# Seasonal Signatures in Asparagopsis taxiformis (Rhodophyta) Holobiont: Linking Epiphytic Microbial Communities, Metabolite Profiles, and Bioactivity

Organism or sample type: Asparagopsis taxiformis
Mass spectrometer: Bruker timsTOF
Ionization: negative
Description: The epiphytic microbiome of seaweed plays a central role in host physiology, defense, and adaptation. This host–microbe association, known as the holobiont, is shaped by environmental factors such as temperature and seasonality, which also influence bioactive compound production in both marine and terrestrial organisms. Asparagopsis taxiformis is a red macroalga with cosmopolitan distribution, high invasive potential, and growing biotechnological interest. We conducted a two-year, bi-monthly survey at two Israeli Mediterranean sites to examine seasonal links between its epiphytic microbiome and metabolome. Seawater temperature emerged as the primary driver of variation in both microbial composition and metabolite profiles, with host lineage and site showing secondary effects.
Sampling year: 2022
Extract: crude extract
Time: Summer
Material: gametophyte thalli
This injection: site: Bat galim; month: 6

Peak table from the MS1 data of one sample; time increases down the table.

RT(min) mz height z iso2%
0.47 141.0171 2.1e5 - -
0.47 180.8272 1.5e5 - -
0.47 184.8231 1.4e5 - -
0.47 140.8727 7.7e4 - -
0.47 333.0197 4.9e4 - -
0.47 196.8340 4.9e4 - -
0.47 335.0179 4.7e4 - -
0.47 146.9661 3.4e4 - -
0.47 240.7839 3.3e4 - -
0.47 194.8364 3.0e4 - -
0.47 152.8839 2.5e4 - -
0.47 254.7928 2.4e4 - -
0.47 150.8868 2.4e4 - -
0.47 242.7816 2.3e4 - -
0.47 280.9792 2.2e4 - -
0.47 198.8315 2.2e4 - -
0.47 210.8428 1.9e4 - -
0.47 238.7861 1.5e4 - -
0.47 208.8457 1.4e4 - -
0.47 256.9347 1.4e4 - -
0.47 199.9930 1.3e4 - -
0.47 286.7318 9.4e3 - -
0.47 284.7337 9.2e3 - -
0.47 212.8397 8.9e3 - -
0.47 420.9615 4.9e3 - -
0.47 418.9634 4.2e3 - -
0.50 126.9052 3.6e5 - -
0.50 138.8754 3.3e5 - -
0.50 182.8253 2.8e5 - -
0.50 136.8777 2.4e5 - -
0.50 163.8967 1.2e5 - -
0.50 165.8947 1.1e5 - -
0.50 116.9726 1.1e5 - -
0.50 192.9912 9.6e4 - -
0.50 317.0554 6.3e4 1 5
0.50 110.9759 5.7e4 - -
0.50 119.9471 5.4e4 - -
0.50 160.9222 5.1e4 - -
0.50 162.9202 4.9e4 - -
0.50 310.8077 4.8e4 - -
0.50 253.0933 4.5e4 1 -
0.50 216.8333 3.9e4 - -
0.50 223.0205 3.6e4 - -
0.50 118.9696 3.5e4 - -
0.50 194.9882 3.1e4 - -
0.50 305.0238 3.1e4 - -
0.50 289.0702 3.1e4 - -
0.50 214.8353 2.1e4 - -
0.50 198.9759 1.9e4 - -
0.50 262.8218 1.8e4 - -
0.50 264.8197 1.8e4 - -
0.50 124.9915 1.7e4 - -
0.50 193.0722 1.6e4 - -
0.50 228.8332 1.5e4 - -
0.50 375.0139 1.3e4 - -
0.50 228.8136 1.3e4 - -
0.50 230.8114 1.2e4 - -
0.50 291.0675 1.1e4 - -
0.50 258.9843 1.0e4 - -
0.50 184.8638 1.0e4 - -
0.50 185.0222 8.6e3 - -
0.50 128.8929 8.4e3 - -
0.50 102.9570 6.6e3 - -
0.50 260.9816 5.6e3 - -
0.50 148.9046 5.0e3 - -
0.50 146.9066 4.8e3 - -
0.50 124.0076 4.2e3 - -
0.50 242.0801 3.8e3 - -
0.50 245.0438 3.8e3 - -
0.50 313.1150 3.1e3 - -
0.50 451.1236 2.6e3 - -
0.53 266.8177 1.8e5 - -
0.53 172.8432 1.3e5 - -
0.53 218.8314 6.9e4 - -
0.53 174.8411 6.1e4 - -
0.53 170.8452 6.0e4 - -
0.53 220.8295 5.8e4 - -
0.53 283.0293 2.2e4 1 15
0.53 152.9369 1.5e4 - -
0.53 134.9857 1.1e4 - -
0.53 154.9340 1.1e4 - -
0.53 198.8845 7.6e3 - -
0.53 196.8866 5.7e3 - -
0.53 120.9094 5.6e3 - -
0.53 118.9115 5.2e3 - -
0.53 136.9826 4.1e3 - -
0.53 323.0219 4.0e3 - -
0.53 142.9173 3.2e3 - -
0.56 176.9814 3.4e4 1 43
0.56 134.9708 1.1e4 - -
0.56 318.9939 6.0e3 - -
0.56 222.9298 5.9e3 - -
0.56 276.9832 5.6e3 - -
0.56 241.0187 4.9e3 - -
0.56 136.9677 4.6e3 - -
0.56 162.9651 3.5e3 - -
0.56 140.9193 3.4e3 - -
0.56 320.9903 3.1e3 - -
0.56 306.9903 2.7e3 - -
0.59 201.0259 2.6e5 1 14
0.59 159.0153 2.8e4 1 16
0.59 343.0381 1.9e4 1 35
0.59 192.9593 7.6e3 - -
0.59 117.0046 4.3e3 - -
0.59 150.9487 3.7e3 - -
0.59 236.9930 3.4e3 - -
0.59 115.0251 3.4e3 - -
0.59 302.0285 3.1e3 - -
0.59 206.7895 3.1e3 - -
0.62 187.0102 2.2e4 1 16
0.62 157.0359 1.4e4 1 19
0.62 143.0203 1.1e4 1 -
0.62 301.0271 8.1e3 - -
0.62 329.0220 3.7e3 - -
0.62 287.0115 3.2e3 - -
0.62 303.0251 2.6e3 - -
0.62 299.0068 2.5e3 - -
0.65 174.9928 2.1e4 - -
0.65 359.0156 9.4e3 1 19
0.65 202.9879 8.6e3 - -
0.65 317.0047 4.8e3 - -
0.65 132.9827 4.4e3 - -
0.65 144.9995 3.5e3 - -
0.67 217.0035 1.0e5 1 2
0.67 220.9964 2.6e3 - -
0.67 344.9999 2.6e3 - -
0.67 160.9770 2.4e3 - -
0.69 374.9931 2.4e3 - -
0.71 173.0135 4.1e3 - -
0.73 172.9408 2.7e3 - -
0.75 168.9468 1.9e4 - -
0.77 170.9438 1.3e4 - -
0.80 334.8158 2.4e3 - -
0.82 214.8940 3.2e3 - -
0.82 212.8965 2.6e3 - -
0.85 309.8239 5.6e3 - -
0.89 258.8440 1.3e4 - -
0.92 260.8420 5.9e3 - -
0.96 256.8461 6.5e3 - -
1.44 148.9621 2.4e3 - -
1.56 160.9150 1.6e4 - -
1.56 256.8914 2.4e3 - -
1.58 162.9121 5.7e3 - -
1.61 158.9179 1.7e4 - -
2.31 204.8651 3.4e3 - -
3.38 246.8172 3.0e3 - -
3.41 248.8150 6.3e3 - -
3.41 235.9056 2.9e3 - -
3.62 250.8126 4.6e3 - -
4.05 394.8516 5.9e3 - -
4.22 328.8802 6.0e3 - -
4.29 420.1877 3.4e3 - -
4.34 288.8877 4.9e3 - -
4.39 364.8746 2.4e3 - -
4.41 434.8447 3.2e3 - -
4.41 291.8964 2.6e3 - -
4.42 144.9757 4.1e3 - -
4.44 222.9153 7.1e3 - -
4.51 194.9062 3.4e3 - -
4.51 156.9434 2.6e3 - -
4.51 311.8927 2.4e3 - -
4.53 282.7759 3.4e3 - -
4.55 284.7735 2.7e3 - -
4.63 344.8787 2.6e3 - -
4.65 500.8159 2.8e3 - -
4.79 414.6839 1.3e4 - -
4.79 412.6859 9.6e3 - -
4.79 416.6820 8.9e3 - -
4.82 242.1767 7.0e3 - -
4.91 328.7237 2.5e3 - -
4.96 326.7257 2.4e3 - -
4.97 302.9647 9.1e3 - -
4.97 236.0967 5.9e3 - -
4.97 258.9750 2.8e3 - -
5.08 402.8342 4.4e3 - -
5.20 412.7261 9.2e3 - -
5.20 250.7539 2.6e3 - -
5.20 252.7520 2.4e3 - -
5.22 414.7241 1.1e4 - -
5.22 416.7220 5.6e3 - -
5.22 410.7282 2.8e3 - -
5.24 261.0601 3.5e3 - -
5.27 372.6733 3.3e3 - -
5.29 370.6753 2.9e3 - -
5.31 239.0782 2.0e4 1 -
5.31 160.8433 3.3e3 - -
5.35 221.0676 3.8e3 - -
5.38 448.6451 2.1e4 - -
5.38 450.6428 1.7e4 - -
5.38 446.6471 1.3e4 - -
5.38 452.6406 6.2e3 - -
5.38 444.6490 3.3e3 - -
5.42 440.1825 7.6e3 1 -
5.42 480.1745 3.6e3 - -
5.44 418.2004 1.3e5 1 4
5.46 309.1718 3.2e3 - -
5.48 293.1765 1.3e5 1 2
5.48 236.1059 4.2e4 1 -
5.48 221.1549 2.6e4 1 -
5.48 315.1582 8.8e3 - -
